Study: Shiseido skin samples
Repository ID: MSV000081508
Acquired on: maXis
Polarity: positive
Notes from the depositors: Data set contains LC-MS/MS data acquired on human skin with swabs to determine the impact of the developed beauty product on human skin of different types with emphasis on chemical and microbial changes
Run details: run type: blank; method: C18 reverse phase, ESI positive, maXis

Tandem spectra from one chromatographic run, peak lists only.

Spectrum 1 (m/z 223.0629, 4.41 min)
# peak_mz  Abundance
223.0645  999
209.0149  189
208.0144  140
207.0440  124
206.9900  167
179.0584  169
177.0584  263
174.0838  165

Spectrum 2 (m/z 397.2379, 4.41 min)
# peak_mz  Abundance
397.2403  999
395.2241  756
379.2270  95
347.1002  95
342.2406  123
338.1112  119
312.1888  92
297.1389  85
274.9223  84
271.0306  78
268.0554  97
231.0992  92
207.0214  99
165.0329  91

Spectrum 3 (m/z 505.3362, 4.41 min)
# peak_mz  Abundance
505.3361  999
503.2980  150
503.0395  121
502.9932  112
488.9743  130
485.0046  111
464.0054  118
445.5121  149
436.9875  157
424.9004  112
335.1927  133
277.1382  166
207.0989  111
189.0898  116

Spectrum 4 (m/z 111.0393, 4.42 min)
# peak_mz  Abundance
108.5348  633
107.7094  203
99.5298  752
98.5151  994
97.0302  514
90.5240  999
88.3852  124
87.5034  425
74.9749  391

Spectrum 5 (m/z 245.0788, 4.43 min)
# peak_mz  Abundance
245.0770  999
230.0492  84
209.1552  227
199.0924  62
191.0477  121
173.0186  134
167.1261  104
157.1456  103

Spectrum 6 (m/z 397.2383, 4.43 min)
# peak_mz  Abundance
397.2358  999
395.2257  444
379.3286  86
379.2218  94
361.1784  55
352.2128  60
333.0345  101
311.2050  69
310.0659  57
256.8671  72
255.9542  57
237.1862  72
203.1755  83
109.1001  109

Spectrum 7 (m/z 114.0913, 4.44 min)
# peak_mz  Abundance
114.4979  41
114.0916  999
113.9659  131
113.0187  46

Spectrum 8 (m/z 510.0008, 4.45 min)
# peak_mz  Abundance
507.9938  387
507.4993  999
507.2510  178
498.4836  394
482.4761  211
444.9596  164
426.4148  301
413.9561  221
374.8157  187
373.1953  176
319.9366  187
260.9194  166
207.0108  268
167.1435  237

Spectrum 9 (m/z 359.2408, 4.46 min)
# peak_mz  Abundance
359.2419  999
357.1588  207
341.2629  268
340.2477  266
339.2289  541
301.1097  185
269.1516  216
265.1561  198
259.1678  210
257.0800  158
243.1776  212
159.0456  221
105.0325  185
95.0158  262

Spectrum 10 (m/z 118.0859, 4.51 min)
# peak_mz  Abundance
118.0860  999
84.9588  160

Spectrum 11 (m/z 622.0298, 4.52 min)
# peak_mz  Abundance
622.0354  999
619.0286  59
589.5007  75
579.3956  70
554.9901  69
540.0040  112
466.0222  57
399.0095  62
389.0370  58
370.1774  67
343.0057  71
285.0202  67
183.0409  64
95.0832  62

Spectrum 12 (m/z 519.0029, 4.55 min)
# peak_mz  Abundance
517.2541  271
517.0032  484
507.9846  250
507.4924  999
501.0392  317
498.9966  391
453.0208  256
442.4808  351
438.8309  210
359.2450  230
356.9165  225
350.8880  337
296.2929  268
186.9850  239

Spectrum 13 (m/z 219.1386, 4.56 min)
# peak_mz  Abundance
219.1377  999
207.0712  57
203.0363  150
173.1369  95
166.0807  173
164.0919  137
121.0607  50

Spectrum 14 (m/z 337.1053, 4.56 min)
# peak_mz  Abundance
337.1039  999
335.2195  531
320.1542  121
309.9012  79
299.2084  209
277.2154  112
243.9291  214
227.0093  76
209.1157  178
193.0770  117
181.0872  272
167.0673  128
153.0576  137
103.0665  146

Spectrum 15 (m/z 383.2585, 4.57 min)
# peak_mz  Abundance
383.2566  999
381.2414  719
373.1632  100
367.2398  93
367.1740  98
367.0083  121
365.1426  128
281.3287  80
225.0428  138
223.0734  121
207.0959  147
197.0957  80
188.0517  83
113.0667  147

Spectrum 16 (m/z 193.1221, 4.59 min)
# peak_mz  Abundance
193.1238  999
184.0172  119
183.0195  96
176.9793  442
176.9428  122
174.9746  221
174.0889  23
170.0516  178
158.9673  243
156.9733  156
137.0614  194

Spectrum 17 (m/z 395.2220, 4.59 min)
# peak_mz  Abundance
395.2209  999
393.2104  70
386.0974  61
383.0039  59
381.2044  41
377.2112  73
344.2702  50
325.1089  44
324.9937  48
321.1591  40
317.0932  42
295.9854  62
237.9799  44
177.0162  39

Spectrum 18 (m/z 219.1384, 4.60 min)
# peak_mz  Abundance
219.1391  999
204.0797  61
182.0515  141
149.1370  69

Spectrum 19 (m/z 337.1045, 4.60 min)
# peak_mz  Abundance
337.1010  999
335.2116  365
330.9366  105
306.2200  99
291.1916  117
271.2060  191
249.1398  141
210.0805  145
201.0386  181
193.0893  135
175.0219  105
172.8972  95
151.0977  133
132.9555  147

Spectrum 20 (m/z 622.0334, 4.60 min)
# peak_mz  Abundance
582.7977  713
562.8289  606
555.0221  813
525.1006  706
427.9915  626
385.9580  859
384.9413  879
370.2296  606
369.0020  706
331.9570  999
268.9852  706
267.9420  639
236.0101  759
180.9762  659

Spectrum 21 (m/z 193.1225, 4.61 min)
# peak_mz  Abundance
193.1221  999
176.9799  226
175.9664  70
174.9745  191
137.0598  118
119.0707  65
115.9991  28
81.0687  78

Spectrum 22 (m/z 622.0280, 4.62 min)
# peak_mz  Abundance
622.0310  999
607.5736  57
605.0019  96
563.0130  57
500.9924  57
486.9734  71
478.0654  63
446.8821  59
398.8670  67
326.3818  58
289.9437  76
247.9272  57
211.0177  67
151.0138  61

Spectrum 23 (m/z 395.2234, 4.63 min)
# peak_mz  Abundance
395.2238  999
393.2172  131
373.7268  131
365.1590  87
357.2543  104
340.2391  68
337.1053  88
332.9750  80
311.2489  73
273.2055  81
221.9315  128
205.0390  73
193.1971  88
133.1005  92

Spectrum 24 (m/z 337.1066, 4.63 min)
# peak_mz  Abundance
337.1066  999
335.2121  282
319.2200  165
319.1333  52
315.0100  78
281.0684  140
268.1315  132
266.9468  136
249.2607  66
247.1406  70
237.1518  379
224.0572  103
193.1164  229
158.9735  196

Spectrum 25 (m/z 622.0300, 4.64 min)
# peak_mz  Abundance
622.0276  999
602.0156  155
589.0807  99
561.4916  101
551.2043  93
534.9859  125
483.0239  102
481.0263  91
441.8017  117
350.8731  97
344.8216  96
291.9326  88
289.9360  89
229.0325  102

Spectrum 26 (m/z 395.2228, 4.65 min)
# peak_mz  Abundance
395.2190  999
393.1648  124
377.2151  89
377.1648  88
361.0863  102
358.2421  188
339.0134  97
329.1751  80
248.0993  104
234.8492  144
185.1512  140
169.0445  88
143.0144  132
101.0572  138

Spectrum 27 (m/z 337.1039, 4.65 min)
# peak_mz  Abundance
337.1066  999
335.2053  254
327.0200  289
325.9991  262
309.1262  219
308.9958  154
299.0079  148
277.1402  151
239.1747  194
221.1515  211
204.0259  269
179.0647  194
151.1006  148
95.0909  191

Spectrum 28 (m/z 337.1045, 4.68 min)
# peak_mz  Abundance
337.1087  999
335.2419  214
335.2044  335
300.9959  113
297.1243  277
279.1591  176
249.1832  254
223.1149  176
167.0721  390
165.0891  266
163.1136  188
150.0973  312
137.0566  312
115.0775  257

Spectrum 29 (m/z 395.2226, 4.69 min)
# peak_mz  Abundance
395.2253  999
393.0405  98
359.2520  82
359.0005  103
341.9820  109
338.0687  131
334.1987  44
334.0003  88
303.2267  82
227.0738  81
221.0816  65
155.0118  106
151.1019  113
118.0883  72

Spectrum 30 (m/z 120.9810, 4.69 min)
# peak_mz  Abundance
120.9844  999
102.9717  871
84.9593  833

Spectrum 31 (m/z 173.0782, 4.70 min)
# peak_mz  Abundance
173.0755  999
157.0873  164
133.9830  239
115.9671  262
110.0074  340

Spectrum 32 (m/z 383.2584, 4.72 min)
# peak_mz  Abundance
383.2599  999
381.3138  90
381.2390  868
365.0250  142
363.1934  77
351.0187  127
327.2367  99
289.1281  101
265.0587  113
250.9704  88
238.9830  102
226.2172  168
222.1525  86
157.0285  141

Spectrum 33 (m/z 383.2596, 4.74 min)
# peak_mz  Abundance
383.2606  599
381.2408  999
381.1578  93
359.2491  78
358.0971  200
345.0090  126
329.1903  107
323.1472  126
310.0032  30
253.0711  102
240.9835  81
99.0450  130

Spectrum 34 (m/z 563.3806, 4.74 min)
# peak_mz  Abundance
563.3788  999
546.9898  219
544.9947  377
515.0062  280
468.9883  236
460.2266  261
441.9389  222
385.0137  241
380.9953  233
359.0101  278
354.9662  308
221.9872  302
168.1165  264
159.0581  244

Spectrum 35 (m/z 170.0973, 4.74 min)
# peak_mz  Abundance
170.0975  999
167.0401  84
161.9999  18
109.1037  172
99.0817  79
95.0855  86

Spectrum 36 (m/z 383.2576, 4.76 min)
# peak_mz  Abundance
383.2586  999
381.2879  138
381.2419  634
381.1467  111
378.3507  66
363.2247  47
359.2876  205
351.1031  188
347.1572  249
338.9933  183
284.1695  108
272.0534  387
255.0807  144

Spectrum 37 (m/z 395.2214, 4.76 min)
# peak_mz  Abundance
395.2247  999
393.2425  92
393.2052  117
377.3379  164
361.2115  134
360.2657  153
341.8493  148
316.1728  107
264.0352  117
248.0771  166
238.0190  93
223.0441  110
208.9469  200
174.9978  144

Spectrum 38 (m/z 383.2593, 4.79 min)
# peak_mz  Abundance
383.2568  999
381.2412  450
381.1982  95
381.1645  123
364.9165  102
363.0602  95
323.1758  111
319.0332  104
271.0480  116
259.1409  113
211.1644  102
195.0670  123
149.0252  160
95.0162  140

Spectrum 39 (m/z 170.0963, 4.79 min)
# peak_mz  Abundance
170.0947  999
133.9891  183
125.1471  86

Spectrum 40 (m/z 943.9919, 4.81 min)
# peak_mz  Abundance
944.0009  999
844.2714  90
768.9873  99
682.9862  85
643.9995  126
528.0579  87
444.9467  97
401.3860  81
377.0714  89
369.2351  97
311.1958  100
269.2534  83
259.0908  75
244.8672  88

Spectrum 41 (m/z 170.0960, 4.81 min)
# peak_mz  Abundance
170.0994  999
153.1243  282
152.0239  182
151.8670  51
135.1148  172
125.0318  234
99.0786  257

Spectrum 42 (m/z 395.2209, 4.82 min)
# peak_mz  Abundance
395.2223  999
393.2247  179
379.0487  200
377.0260  88
359.1121  81
358.2583  145
341.2470  77
327.1906  78
314.8781  105
272.0936  120
259.0817  114
194.8919  94
171.0819  73
148.0522  84

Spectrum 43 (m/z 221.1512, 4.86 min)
# peak_mz  Abundance
221.1509  999
203.0246  115
198.1387  262
188.1052  346
167.0819  169

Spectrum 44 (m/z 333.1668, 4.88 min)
# peak_mz  Abundance
331.3001  159
331.1704  195
331.0267  174
313.2900  252
307.1420  360
285.0446  228
278.1098  174
236.0794  429
191.0576  243
149.0582  999
147.0854  288
139.0725  195
117.0728  171
77.0064  156

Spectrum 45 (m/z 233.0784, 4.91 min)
# peak_mz  Abundance
233.0801  999
216.0486  235
203.1420  584
201.0303  524
194.1236  759

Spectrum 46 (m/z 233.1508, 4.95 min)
# peak_mz  Abundance
233.1530  999
217.0866  168
216.0525  249
201.0775  47
191.0249  137
190.1602  69
187.1102  142
157.0646  178
97.0460  211

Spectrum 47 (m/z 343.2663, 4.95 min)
# peak_mz  Abundance
343.2665  997
341.2633  254
341.2088  237
326.2625  200
325.2558  999
314.0148  195
297.1716  195
294.0797  281
266.2367  232
245.1675  220
163.0726  225
124.0334  215
109.1057  215
95.0835  335

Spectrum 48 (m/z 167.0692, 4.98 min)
# peak_mz  Abundance
167.0688  999
156.0620  206
149.1308  159
149.0645  343
147.9667  110
146.0289  101
121.0281  161
118.9527  154
108.9014  145

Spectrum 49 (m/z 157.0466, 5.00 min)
# peak_mz  Abundance
157.0497  999
141.0050  44
140.9699  60
115.9991  689

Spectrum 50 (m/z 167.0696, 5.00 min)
# peak_mz  Abundance
167.0708  999
149.0723  169
149.0399  213
125.0795  177
124.0880  278
105.0385  181
95.0459  65

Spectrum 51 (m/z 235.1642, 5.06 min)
# peak_mz  Abundance
235.1613  999
219.1382  635
217.1049  172
213.0496  90
180.9416  356
168.9819  260
161.1151  223
135.0812  285
118.9822  147
101.0547  330
93.0707  271

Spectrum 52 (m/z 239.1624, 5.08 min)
# peak_mz  Abundance
239.1600  999
237.1779  54
231.9380  344
225.1153  133
219.0686  142
202.8965  447
191.0250  293
177.0924  245
149.0579  232
127.0435  263

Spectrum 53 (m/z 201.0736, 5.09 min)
# peak_mz  Abundance
201.0770  999
192.0582  155
183.1708  171
161.0824  164
159.0796  171
149.0590  151
139.1465  146
123.1117  38
97.9945  155

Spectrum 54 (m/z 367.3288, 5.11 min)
# peak_mz  Abundance
367.3326  999
365.2360  67
365.1396  116
357.0128  62
349.3243  174
277.1169  48
249.0248  61
247.0414  56
193.9462  69
183.1903  93
173.0099  61
167.0707  63
136.0355  57
108.0591  52

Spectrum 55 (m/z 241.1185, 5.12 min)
# peak_mz  Abundance
241.1202  999
223.1669  124
217.1261  296
178.1320  176
156.9921  136
123.1222  260
111.1156  187

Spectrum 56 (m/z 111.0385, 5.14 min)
# peak_mz  Abundance
97.0276  606
91.0279  999
88.0220  491
87.0041  413

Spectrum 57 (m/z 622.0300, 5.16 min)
# peak_mz  Abundance
622.0262  999
595.0199  96
540.0101  175
447.2101  93
374.9639  76
372.2377  135
364.9876  76
322.2325  86
271.9506  77
259.2411  75
227.9232  74
217.1126  87
200.9207  91
193.0896  81

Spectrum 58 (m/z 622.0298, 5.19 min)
# peak_mz  Abundance
622.0270  999
601.4985  132
601.0952  99
576.9937  118
540.0126  131
477.9862  88
383.2618  95
364.9773  87
351.9661  93
333.3325  91
331.9488  94
275.9924  85
238.9254  106
116.9640  89

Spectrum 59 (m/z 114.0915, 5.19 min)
# peak_mz  Abundance
114.0917  999
111.0980  81

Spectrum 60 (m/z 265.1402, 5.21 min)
# peak_mz  Abundance
265.1379  999
256.0818  387
247.0774  269
224.0802  387
223.1610  59
212.1446  553
200.1680  299
196.0626  352
174.1282  166
167.0355  401
156.0027  103
153.0561  455
